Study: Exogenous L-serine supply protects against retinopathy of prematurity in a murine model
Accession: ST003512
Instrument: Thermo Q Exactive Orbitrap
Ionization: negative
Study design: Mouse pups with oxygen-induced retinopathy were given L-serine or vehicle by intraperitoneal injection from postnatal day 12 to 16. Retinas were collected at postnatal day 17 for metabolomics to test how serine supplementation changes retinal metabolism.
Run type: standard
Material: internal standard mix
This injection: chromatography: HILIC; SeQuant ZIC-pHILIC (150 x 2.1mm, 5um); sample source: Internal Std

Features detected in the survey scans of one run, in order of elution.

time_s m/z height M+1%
775 216.9080 5.2e5 -
775 118.9406 1.0e5 -
775 236.8823 8.8e4 -
775 336.8575 7.9e4 -
775 196.8838 4.5e4 -
776 96.9757 2.5e5 -
776 79.9561 1.0e5 -
776 232.8820 5.8e4 -
776 156.9252 5.5e4 -
778 174.9359 1.4e6 -
778 96.9413 1.0e5 -
778 175.9354 6.2e4 -
780 252.9134 1.1e5 -
780 194.9354 8.6e4 -
782 270.9241 8.0e4 -
782 348.9014 4.5e4 11
783 254.9121 5.9e4 -
783 356.0400 5.3e4 17
783 228.9198 4.0e4 -
784 88.9867 5.4e5 1
784 165.0390 5.3e4 -
784 288.9484 3.8e4 -
786 140.0103 6.1e5 1
787 217.9877 7.2e4 -
788 295.9652 4.4e4 -
793 114.9348 2.4e5 2
793 133.0128 6.9e4 4
795 252.9230 1.7e5 -
797 174.9455 4.6e5 -
797 234.9124 2.1e5 -
797 312.8898 8.1e4 -
802 330.9003 4.1e4 20
806 195.0496 6.6e4 -
806 485.1325 3.9e4 20
806 499.1483 3.8e4 -
808 183.9985 5.0e4 -
809 114.9349 2.5e5 -
816 131.0348 8.4e4 -
816 91.0289 6.4e4 -
818 171.0662 4.0e4 -
819 611.1434 2.1e5 20
819 305.0673 4.1e4 23
820 191.0183 1.9e6 -
820 111.0073 1.7e5 -
822 106.0396 1.0e6 4
822 107.0349 3.8e5 3
822 109.0393 1.2e5 5
822 83.0238 1.1e5 -
822 132.0553 9.2e4 -
822 145.0505 8.7e4 -
822 121.0505 5.9e4 -
822 163.0611 5.6e4 -
822 148.0501 5.1e4 -
822 122.0345 4.5e4 -
822 136.0502 4.3e4 -
822 157.0505 4.0e4 -
822 133.0505 3.8e4 -
822 130.0396 3.8e4 -
824 192.0216 9.7e4 22
829 163.0719 5.0e4 -
829 442.0156 3.9e4 13
837 90.0085 4.4e4 -
846 328.0450 1.2e5 21
860 156.9427 3.8e4 -
863 131.0349 8.7e4 6
863 92.0241 3.9e4 -
870 120.0553 4.0e4 -
877 118.0397 4.2e4 -
888 230.5283 4.6e4 15
892 240.8694 4.5e4 -
898 112.9358 3.8e5 -
904 156.9427 4.5e4 -
907 117.9273 5.5e4 6
909 116.9271 6.3e5 -
909 194.9044 5.1e5 -
910 195.9044 6.1e4 11
928 166.0529 3.7e4 -
939 320.0610 1.1e6 11
939 302.0505 5.9e5 -
939 240.0500 1.6e5 11
939 342.0429 1.2e5 10
939 110.0233 6.5e4 -
939 111.0074 4.2e4 -
945 126.9036 7.6e4 -
951 134.9717 3.9e4 -
961 83.0238 6.3e4 -
976 310.9008 7.4e4 -
978 166.9823 2.5e5 -
978 196.9929 2.4e5 -
978 155.9455 1.0e5 12
978 233.9229 4.7e4 -
983 172.9564 2.3e6 -
983 154.9459 1.2e6 -
983 232.9234 3.6e5 -
985 173.9561 2.1e5 -
985 174.9533 1.3e5 -
985 292.8903 1.1e5 -
985 194.9384 9.7e4 -
985 96.9761 8.9e4 -
986 156.9427 5.4e4 -
994 312.8898 6.1e4 -
994 330.9005 3.8e4 -
996 191.0184 7.0e5 5
997 311.1675 7.8e5 16
997 325.1831 7.2e5 16
997 339.1986 4.9e5 20
997 297.1518 3.0e5 18
997 78.9578 2.5e5 -
997 271.8635 4.5e4 -
998 238.8904 1.8e7 0
998 316.8678 1.3e6 -
998 260.8725 6.8e5 -
998 394.8451 4.0e5 11
998 298.8573 3.9e5 -
998 376.8346 2.4e5 9
998 118.9409 2.3e5 -
998 478.7896 2.0e5 -
998 276.8463 1.1e5 -
998 500.7715 1.1e5 -
998 135.9437 8.8e4 -
998 522.7534 5.5e4 -
998 317.8673 5.1e4 -
998 472.8223 5.0e4 15
998 131.0349 3.7e4 -
1000 158.9240 6.5e5 -
1000 174.9361 1.3e5 -
1000 257.8639 5.8e4 -
1001 238.9580 9.4e4 -
1001 268.8550 6.4e4 -
1002 215.8363 5.3e4 -
1004 96.9587 7.1e5 -
1004 279.8459 4.7e4 -
1005 252.9135 3.9e4 -
1006 238.8228 6.0e4 -
1006 111.0074 5.7e4 -
1008 282.8544 1.2e5 -
1008 298.8283 5.6e4 -
1009 174.9456 4.9e5 -
1009 485.1326 4.0e4 -
1010 234.9125 2.3e5 -
1010 252.9231 2.1e5 -
1010 312.8899 6.7e4 18
1010 499.1483 4.2e4 -
1012 336.8972 3.9e4 -
1012 330.9003 3.9e4 16
1031 114.9349 2.4e5 -
1032 158.9238 4.6e4 -
1053 78.9578 7.3e4 -
1076 132.0553 5.8e4 -
1076 131.0349 4.1e4 -
1086 329.0291 4.5e4 16
1116 114.9349 1.9e5 -
1123 238.8904 1.8e5 -
1123 96.9683 7.0e4 -
1126 318.8567 6.8e4 -
1127 78.9578 5.5e4 -
1145 194.9384 1.3e5 -
1147 132.0552 5.8e4 8
1156 238.8903 1.2e5 -
1158 310.9008 8.2e4 -
1166 134.9717 5.0e4 -
1172 238.8904 9.8e4 -
1180 96.9683 5.9e4 -
1198 96.9683 5.4e4 -
1199 156.9426 6.4e4 -
1203 238.8904 9.2e4 -
1207 173.9560 2.4e5 -
1207 174.9533 1.5e5 -
1207 233.9229 6.3e4 -
1207 234.9201 4.0e4 -
1209 172.9564 2.8e6 -
1209 154.9459 1.5e6 -
1209 232.9234 4.6e5 -
1209 155.9454 1.2e5 -
1212 95.9788 1.6e5 -
1213 292.8903 1.3e5 -
1214 166.9823 3.4e5 -
1221 131.0348 5.3e4 -
1231 196.9929 2.7e5 -
1249 114.9349 1.7e5 -
1260 106.0396 8.0e5 4
1260 107.0349 2.6e5 3
1260 109.0393 1.3e5 6
1260 83.0238 1.1e5 -
1260 132.0553 6.2e4 -
1260 145.0505 5.6e4 -
1260 91.0289 5.5e4 -
1260 122.0345 4.9e4 -
1260 136.0502 4.4e4 -
1260 92.0242 3.8e4 -
1260 121.0505 3.8e4 -
1265 156.9426 4.1e4 -
1269 163.0610 4.3e4 7
1276 114.9349 1.7e5 -
1280 156.9426 3.9e4 -
1283 114.9348 1.7e5 -
1290 188.9379 8.4e4 -
1292 294.9023 4.2e4 -
1293 162.9586 1.6e5 -
1294 228.9305 1.2e5 -
1308 342.8241 4.4e4 -
1311 114.9349 1.7e5 -
1312 160.9479 2.4e5 -
1312 260.8785 8.0e4 -
1314 326.8502 7.0e4 -
1316 95.9843 1.4e5 -
1316 139.9741 4.4e4 -
1319 116.9581 6.6e5 1
1319 220.8859 1.4e5 -
1319 310.8763 9.2e4 -
1319 72.9684 8.0e4 -
1321 204.9118 4.0e5 2
1321 244.9045 1.9e5 3
1321 178.9326 1.8e5 -
1321 182.9299 1.6e5 -
1321 144.9740 1.4e5 -
1321 184.9665 1.0e5 -
1321 140.9766 9.8e4 -
1321 432.8143 6.0e4 -
1322 100.9842 6.3e5 1
1322 162.9585 5.1e5 1
1322 122.9661 3.7e5 1
1322 188.9379 2.5e5 2
1322 138.9400 2.4e5 2
1322 166.9559 1.4e5 -
1322 294.9023 4.6e4 -
1322 334.8949 4.0e4 -
1323 228.9305 1.7e5 3
1323 350.8688 7.3e4 5
1325 416.8405 7.5e4 6
1330 366.8427 5.8e4 6
1347 145.0968 7.8e5 5
1348 153.1110 8.1e4 -
1348 185.0893 4.1e4 6
1361 173.1029 3.5e5 5
1361 131.0811 7.9e4 -
1363 183.1112 1.6e5 -
1367 114.9349 1.6e5 -
1396 114.9349 1.6e5 -
1405 194.9384 5.4e4 -
1413 114.9349 1.6e5 -
1428 114.9349 1.5e5 -
1441 114.9349 1.5e5 -
1446 94.9625 3.8e4 -
1450 114.9349 1.5e5 -
1468 94.9961 3.9e4 -
1472 94.9960 3.8e4 -
1479 114.9348 1.4e5 -
1494 114.9348 1.4e5 -
1503 114.9349 1.4e5 -
1514 114.9349 1.3e5 2
1518 94.9622 3.9e4 -
1522 94.9958 4.1e4 -
1532 195.0496 5.1e4 -
1533 94.9958 4.0e4 -
1537 134.9717 5.7e4 -
1545 94.9622 4.0e4 -
1550 114.9349 1.3e5 2
1556 114.9349 1.3e5 -
1556 94.9623 4.1e4 -
1591 114.9349 1.2e5 -
1596 76.9687 8.9e5 -
1596 134.9716 5.5e4 -
1598 114.9349 1.2e5 -
1601 94.9961 4.0e4 -
1623 94.9957 4.1e4 -
1635 114.9349 1.2e5 -
1645 114.9349 1.1e5 -
1651 94.9628 3.8e4 -
1653 114.9349 1.1e5 -
1654 167.9818 4.6e4 -
1668 76.9687 8.9e5 -
1669 114.9349 1.2e5 -
1672 94.9959 4.0e4 -
1682 76.9687 8.8e5 -
1687 94.9622 4.0e4 -
1698 94.9960 4.1e4 -
1700 126.9036 6.4e4 -
1706 94.9627 4.0e4 -
1715 94.9957 4.0e4 -
1716 114.9349 1.1e5 -
1734 94.9963 3.7e4 -
1749 126.9035 7.2e4 -
1752 94.9623 4.0e4 -
1757 94.9959 3.9e4 -
1760 94.9627 4.0e4 -
1782 94.9958 4.0e4 -
